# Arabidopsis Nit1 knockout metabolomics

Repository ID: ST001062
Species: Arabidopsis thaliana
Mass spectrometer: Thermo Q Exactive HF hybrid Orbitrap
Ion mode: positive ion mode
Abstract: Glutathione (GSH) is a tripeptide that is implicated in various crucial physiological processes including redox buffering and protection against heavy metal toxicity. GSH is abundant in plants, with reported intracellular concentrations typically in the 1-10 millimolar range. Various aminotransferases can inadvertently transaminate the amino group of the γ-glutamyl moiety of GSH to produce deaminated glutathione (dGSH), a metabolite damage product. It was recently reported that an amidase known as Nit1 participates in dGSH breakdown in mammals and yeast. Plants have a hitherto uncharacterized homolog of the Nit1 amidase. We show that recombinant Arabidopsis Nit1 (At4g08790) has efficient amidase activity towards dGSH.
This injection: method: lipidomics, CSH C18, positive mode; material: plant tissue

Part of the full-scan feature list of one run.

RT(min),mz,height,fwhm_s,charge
0.40,291.084,2.3e6,2,-
0.40,373.080,2.1e6,2,1
0.40,393.135,2.0e6,2,-
0.40,327.048,1.8e6,2,-
0.40,338.064,1.7e6,1,-
0.40,362.064,1.7e6,2,-
0.40,150.007,1.5e6,3,-
0.40,372.927,1.5e6,1,-
0.40,393.058,1.3e6,3,-
0.40,341.818,1.3e6,1,-
0.40,256.002,1.1e6,2,-
0.40,559.158,1.1e6,2,-
0.40,364.083,1.0e6,3,-
0.40,266.054,1.0e6,2,-
0.40,305.100,8.6e5,3,-
0.40,554.991,8.5e5,2,-
0.40,242.864,7.9e5,1,-
0.40,352.048,7.5e5,1,-
0.40,526.036,7.3e5,1,-
0.40,339.084,6.1e5,2,-
0.40,293.182,6.0e5,1,-
0.40,289.068,5.8e5,3,-
0.40,138.091,4.9e5,5,-
0.41,317.115,5.1e6,2,-
0.41,223.876,4.3e6,1,-
0.41,173.140,4.0e6,2,-
0.41,274.873,3.2e6,1,-
0.41,307.177,2.9e6,2,-
0.41,307.838,2.9e6,1,-
0.41,192.142,2.4e6,3,-
0.41,222.988,1.6e6,1,-
0.41,254.161,1.6e6,3,-
0.41,296.066,1.5e6,1,-
0.41,538.132,1.3e6,2,-
0.41,141.913,1.3e6,1,-
0.41,273.973,1.2e6,1,-
0.41,375.825,1.1e6,1,-
0.41,261.156,1.1e6,2,-
0.41,355.937,1.1e6,1,-
0.41,416.999,9.1e5,2,-
0.41,174.035,9.0e5,1,-
0.41,291.182,6.8e5,2,-
0.41,206.886,4.9e6,1,-
0.41,145.145,2.3e6,2,-
0.41,310.165,2.0e6,2,-
0.41,122.925,1.8e6,1,-
0.41,132.126,1.6e6,2,-
0.41,188.176,1.3e6,2,-
0.41,202.030,1.2e6,1,-
0.41,156.042,1.2e6,2,-
0.41,236.905,1.2e6,1,-
0.41,391.799,1.1e6,1,-
0.41,230.098,9.3e5,1,-
0.41,121.065,8.9e5,3,-
0.41,150.078,8.3e5,2,-
0.41,241.155,7.0e5,2,-
0.41,130.098,6.5e5,2,-
0.41,192.077,6.2e5,2,-
0.41,181.962,6.2e5,1,-
0.41,249.046,6.1e5,2,-
0.41,164.074,5.8e5,3,-
0.41,201.089,5.5e5,2,-
0.41,160.108,5.4e5,1,-
0.41,208.973,5.0e5,1,-
0.41,248.208,4.7e5,2,-
0.42,335.110,3.9e6,3,1
0.42,151.035,2.2e6,3,1
0.42,233.132,1.4e6,2,-
0.42,132.102,1.1e6,3,-
0.42,189.052,1.1e6,2,-
0.42,233.079,1.1e6,2,-
0.42,170.066,1.0e6,3,-
0.42,179.118,8.4e5,2,-
0.42,132.048,8.1e5,1,-
0.42,189.160,8.0e5,2,-
0.42,148.114,5.4e5,2,-
0.42,133.061,5.0e5,3,-
0.42,129.037,4.4e6,2,-
0.42,170.004,2.5e6,2,-
0.42,175.119,1.8e6,4,-
0.42,166.086,1.5e6,3,-
0.42,198.035,1.4e6,2,-
0.42,220.118,1.2e6,5,-
0.42,139.050,9.4e5,2,-
0.42,147.047,8.5e5,3,-
0.42,195.123,7.4e5,2,-
0.42,245.006,6.9e5,3,-
0.42,168.046,6.6e5,2,-
0.42,214.101,5.0e5,2,-
0.43,277.032,3.2e6,2,-
0.43,191.121,2.1e6,2,-
0.43,275.043,4.6e5,2,-
0.44,323.053,3.4e6,3,1
0.44,200.074,1.0e6,2,-
0.44,278.124,5.3e5,2,-
0.45,409.163,4.5e6,2,1
0.45,173.058,2.7e6,2,-
0.45,358.113,2.2e6,3,-
0.45,344.053,2.0e6,3,-
0.45,259.048,1.9e6,2,-
